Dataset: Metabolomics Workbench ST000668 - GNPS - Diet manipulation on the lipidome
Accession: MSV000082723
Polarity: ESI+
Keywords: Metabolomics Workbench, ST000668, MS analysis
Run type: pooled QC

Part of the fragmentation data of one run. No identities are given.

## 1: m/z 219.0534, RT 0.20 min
```
54.989 (31)
56.968 (229)
56.977 (64)
71.952 (136)
98.975 (680)
116.984 (401)
116.994 (55)
118.087 (82)
119.082 (129)
134.996 (353)
141.072 (20)
147.114 (20)
153.007 (63)
158.993 (170)
159.033 (64)
159.038 (64)
161.134 (43)
173.096 (67)
177.004 (393)
177.041 (999)
178.934 (45)
195.017 (895)
195.055 (695)
203.138 (204)
209.071 (24)
```

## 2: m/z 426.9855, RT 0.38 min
```
104.993 (74)
128.952 (30)
130.942 (48)
135.002 (999)
186.079 (32)
186.996 (24)
212.161 (35)
217.080 (109)
217.107 (53)
230.099 (221)
262.980 (458)
299.009 (271)
299.106 (51)
299.130 (41)
299.148 (21)
344.985 (803)
345.036 (88)
426.984 (116)
```

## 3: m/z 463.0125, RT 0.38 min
```
135.002 (999)
164.918 (22)
186.997 (76)
198.988 (38)
212.162 (23)
217.008 (26)
217.080 (72)
217.104 (97)
230.098 (133)
262.980 (648)
268.993 (32)
298.048 (20)
299.008 (385)
299.098 (30)
299.121 (52)
299.147 (50)
324.926 (21)
344.985 (809)
421.109 (32)
426.969 (24)
426.984 (75)
463.017 (84)
```

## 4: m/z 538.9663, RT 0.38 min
```
128.952 (385)
135.002 (982)
135.024 (25)
164.931 (101)
186.076 (49)
186.996 (139)
216.996 (42)
217.010 (32)
217.029 (32)
217.083 (74)
217.102 (126)
230.100 (208)
246.922 (34)
262.981 (725)
269.002 (94)
292.959 (153)
299.007 (643)
299.119 (61)
299.136 (130)
332.981 (46)
344.985 (999)
374.982 (124)
426.985 (87)
427.002 (29)
456.961 (30)
463.013 (192)
463.166 (31)
463.229 (46)
```

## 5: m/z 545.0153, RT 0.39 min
```
128.953 (251)
135.001 (984)
186.992 (151)
187.003 (141)
217.003 (120)
217.080 (124)
217.101 (108)
230.097 (196)
250.977 (127)
262.981 (648)
268.997 (212)
292.959 (212)
299.007 (895)
299.078 (86)
299.142 (115)
329.004 (97)
344.983 (999)
345.112 (99)
374.968 (155)
414.981 (88)
426.981 (143)
427.009 (83)
433.005 (97)
463.014 (274)
463.282 (129)
538.969 (139)
539.210 (139)
545.018 (402)
```

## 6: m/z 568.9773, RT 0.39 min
```
128.955 (118)
135.001 (612)
186.993 (186)
217.078 (241)
217.104 (103)
230.097 (145)
250.980 (101)
262.979 (615)
268.996 (290)
292.957 (148)
292.988 (109)
299.007 (999)
299.081 (201)
299.108 (98)
299.149 (92)
328.922 (84)
344.984 (880)
374.994 (231)
381.082 (180)
426.990 (125)
463.016 (270)
492.931 (110)
538.983 (99)
539.187 (99)
539.294 (74)
545.022 (530)
545.162 (141)
545.206 (190)
```

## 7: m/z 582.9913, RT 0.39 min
```
128.952 (87)
135.002 (306)
172.976 (86)
186.995 (452)
217.000 (117)
217.071 (150)
217.107 (217)
230.100 (86)
254.981 (100)
262.978 (638)
268.999 (446)
292.961 (165)
299.009 (999)
299.118 (127)
322.976 (102)
344.981 (947)
345.012 (189)
351.002 (106)
374.986 (154)
381.001 (133)
418.991 (116)
426.987 (117)
432.997 (231)
463.010 (313)
539.157 (79)
545.019 (246)
545.092 (79)
568.957 (162)
```

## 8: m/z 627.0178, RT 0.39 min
```
135.002 (330)
186.993 (447)
217.008 (87)
217.079 (147)
230.103 (84)
254.985 (119)
262.982 (534)
268.998 (692)
292.955 (186)
299.008 (999)
299.134 (103)
322.921 (84)
332.988 (108)
344.982 (614)
374.963 (156)
381.004 (133)
381.092 (149)
418.991 (122)
426.985 (174)
433.002 (185)
456.963 (118)
463.013 (254)
500.984 (76)
538.976 (187)
545.018 (347)
568.990 (243)
574.925 (193)
627.018 (181)
```

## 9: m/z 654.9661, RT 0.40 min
```
128.950 (51)
135.000 (240)
186.993 (240)
217.006 (71)
217.078 (54)
226.991 (140)
244.954 (47)
262.988 (372)
268.998 (379)
292.960 (209)
299.006 (999)
299.115 (52)
332.998 (54)
344.981 (429)
350.991 (56)
402.920 (45)
426.981 (150)
432.999 (155)
456.964 (80)
463.009 (349)
463.142 (64)
463.180 (48)
500.981 (129)
522.927 (68)
545.016 (291)
545.049 (70)
582.983 (54)
627.009 (238)
```

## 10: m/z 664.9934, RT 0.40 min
```
135.000 (173)
186.994 (325)
217.007 (153)
217.082 (126)
226.988 (74)
254.978 (117)
262.979 (413)
268.997 (740)
269.025 (80)
292.957 (313)
299.007 (999)
339.004 (135)
344.985 (544)
381.006 (119)
427.007 (76)
432.999 (152)
463.013 (442)
463.399 (79)
478.975 (107)
486.920 (81)
500.996 (273)
514.987 (83)
545.018 (270)
569.312 (58)
569.339 (58)
627.013 (275)
627.352 (367)
656.933 (141)
```

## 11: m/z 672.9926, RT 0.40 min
```
186.995 (199)
217.082 (57)
226.986 (105)
262.980 (308)
268.995 (280)
292.955 (53)
299.009 (745)
328.920 (84)
344.985 (999)
351.009 (73)
374.957 (60)
381.083 (61)
418.985 (125)
426.990 (88)
433.010 (287)
463.006 (125)
463.023 (229)
463.069 (67)
500.997 (78)
508.989 (359)
538.965 (54)
545.018 (283)
545.402 (72)
568.978 (167)
582.995 (75)
590.989 (75)
627.026 (262)
672.994 (544)
```

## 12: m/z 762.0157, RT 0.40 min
```
186.993 (162)
230.102 (30)
262.980 (492)
268.998 (290)
292.966 (44)
299.009 (302)
299.120 (157)
344.982 (999)
404.914 (39)
408.961 (118)
426.982 (121)
432.991 (74)
433.008 (34)
463.015 (126)
493.261 (58)
500.986 (87)
508.975 (107)
508.995 (315)
539.005 (60)
545.009 (190)
582.988 (63)
621.000 (49)
627.031 (122)
627.071 (49)
665.001 (251)
672.960 (51)
672.998 (234)
673.262 (34)
```

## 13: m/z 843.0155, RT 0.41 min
```
186.993 (213)
254.984 (111)
262.979 (449)
268.997 (593)
299.006 (534)
299.028 (103)
299.083 (69)
344.982 (999)
426.985 (183)
432.999 (337)
434.018 (93)
462.990 (107)
463.013 (73)
486.946 (87)
500.975 (67)
500.990 (78)
508.986 (565)
515.003 (214)
515.020 (157)
545.014 (240)
569.201 (95)
578.952 (72)
582.989 (166)
627.006 (211)
627.303 (99)
665.310 (102)
672.988 (360)
762.013 (109)
```

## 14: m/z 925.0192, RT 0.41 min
```
186.997 (85)
217.079 (58)
262.981 (356)
268.995 (533)
299.007 (417)
300.963 (69)
344.984 (999)
351.005 (158)
418.968 (81)
426.979 (102)
427.008 (92)
432.998 (82)
434.003 (62)
463.002 (107)
486.943 (240)
508.985 (212)
515.002 (255)
516.012 (67)
538.954 (69)
545.014 (139)
590.990 (229)
613.070 (74)
627.010 (112)
654.939 (101)
656.935 (127)
672.979 (167)
673.006 (492)
843.399 (58)
```

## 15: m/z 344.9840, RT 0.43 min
```
104.994 (93)
199.021 (29)
217.103 (999)
217.164 (46)
262.979 (493)
263.001 (50)
263.132 (30)
344.982 (376)
```

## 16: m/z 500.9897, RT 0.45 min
```
121.063 (129)
128.950 (111)
147.064 (44)
164.915 (40)
186.995 (337)
187.007 (68)
198.988 (65)
209.077 (33)
217.104 (477)
256.084 (25)
260.958 (25)
262.979 (491)
267.122 (151)
268.126 (63)
268.996 (484)
344.984 (481)
345.109 (114)
345.132 (86)
345.189 (172)
345.228 (72)
351.018 (115)
351.184 (58)
351.219 (130)
387.175 (252)
388.179 (546)
432.993 (80)
433.212 (32)
433.237 (999)
```

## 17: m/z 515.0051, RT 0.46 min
```
128.955 (91)
128.964 (52)
129.100 (211)
147.063 (54)
186.993 (205)
187.010 (63)
217.103 (261)
256.131 (42)
260.962 (32)
262.980 (639)
268.121 (140)
268.996 (510)
328.078 (107)
344.983 (382)
345.104 (168)
345.125 (34)
345.185 (235)
351.214 (62)
376.859 (51)
387.177 (184)
388.180 (502)
409.159 (525)
432.233 (96)
433.186 (55)
433.241 (999)
483.199 (58)
501.248 (77)
501.279 (103)
```

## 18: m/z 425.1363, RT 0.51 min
```
191.067 (36)
195.102 (85)
233.079 (80)
279.117 (102)
325.175 (16)
389.173 (154)
389.252 (103)
425.137 (999)
```

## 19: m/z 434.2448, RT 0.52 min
```
105.069 (62)
106.073 (44)
119.052 (25)
121.063 (162)
121.078 (25)
122.068 (106)
123.072 (53)
129.052 (44)
130.059 (30)
147.064 (26)
148.068 (26)
209.122 (25)
220.967 (41)
233.085 (44)
235.125 (23)
267.124 (30)
268.123 (68)
269.122 (32)
279.121 (51)
282.101 (31)
283.105 (34)
388.172 (29)
389.184 (548)
389.215 (22)
389.252 (61)
425.135 (999)
434.242 (914)
```

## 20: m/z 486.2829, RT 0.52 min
```
100.111 (122)
147.064 (28)
268.127 (62)
269.131 (73)
279.119 (42)
387.171 (24)
388.183 (103)
389.184 (508)
389.251 (26)
425.133 (746)
434.242 (999)
486.280 (410)
```

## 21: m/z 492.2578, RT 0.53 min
```
106.086 (71)
268.125 (37)
269.130 (37)
363.180 (21)
387.183 (36)
388.177 (69)
388.189 (23)
389.184 (480)
389.253 (29)
410.158 (53)
425.133 (580)
434.243 (999)
475.288 (41)
486.143 (24)
486.282 (848)
492.262 (146)
```

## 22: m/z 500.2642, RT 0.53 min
```
57.036 (46)
59.051 (124)
105.071 (38)
117.093 (49)
121.064 (60)
129.054 (40)
175.132 (129)
233.173 (117)
251.045 (42)
267.122 (127)
268.132 (54)
269.129 (76)
283.108 (35)
325.275 (36)
387.180 (403)
388.185 (45)
389.182 (535)
389.251 (61)
410.164 (137)
425.133 (794)
434.242 (999)
458.115 (40)
475.315 (81)
483.349 (259)
486.151 (58)
486.285 (726)
492.258 (58)
500.262 (82)
```

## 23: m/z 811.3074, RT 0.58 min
```
175.133 (62)
233.176 (31)
281.138 (50)
410.165 (126)
415.210 (461)
425.134 (999)
460.268 (742)
488.300 (153)
541.391 (205)
558.418 (535)
811.307 (106)
```

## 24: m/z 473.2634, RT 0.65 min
```
59.063 (790)
281.139 (23)
387.181 (72)
409.161 (58)
415.211 (350)
432.239 (124)
437.193 (999)
445.232 (111)
473.264 (930)
```

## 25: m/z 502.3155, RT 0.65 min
```
88.076 (23)
88.113 (657)
387.176 (42)
409.164 (28)
415.210 (229)
432.238 (83)
437.193 (549)
445.233 (77)
473.263 (825)
502.315 (999)
```

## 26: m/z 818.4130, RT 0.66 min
```
119.085 (118)
135.079 (38)
175.131 (28)
233.176 (41)
281.139 (32)
349.255 (22)
387.182 (148)
404.208 (68)
415.212 (492)
432.238 (277)
437.194 (258)
445.232 (39)
473.265 (343)
502.316 (999)
599.432 (106)
616.461 (408)
818.414 (78)
```

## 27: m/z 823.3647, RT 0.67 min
```
119.085 (20)
175.133 (24)
281.141 (56)
295.114 (20)
387.180 (189)
404.208 (96)
409.162 (194)
415.211 (838)
432.237 (443)
437.192 (999)
445.227 (24)
473.263 (317)
502.277 (92)
502.315 (772)
599.433 (96)
616.459 (411)
818.409 (105)
818.435 (27)
823.361 (245)
```

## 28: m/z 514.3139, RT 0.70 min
```
100.113 (37)
119.085 (106)
135.081 (23)
281.138 (21)
415.211 (87)
453.167 (999)
453.251 (24)
514.315 (577)
```

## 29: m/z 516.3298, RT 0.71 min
```
102.128 (196)
281.138 (20)
415.212 (140)
453.167 (787)
514.182 (36)
514.262 (20)
514.315 (999)
514.403 (22)
516.329 (425)
```

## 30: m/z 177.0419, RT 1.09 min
```
56.970 (999)
59.065 (509)
98.976 (922)
117.992 (575)
121.026 (146)
133.077 (153)
134.997 (461)
159.112 (167)
```
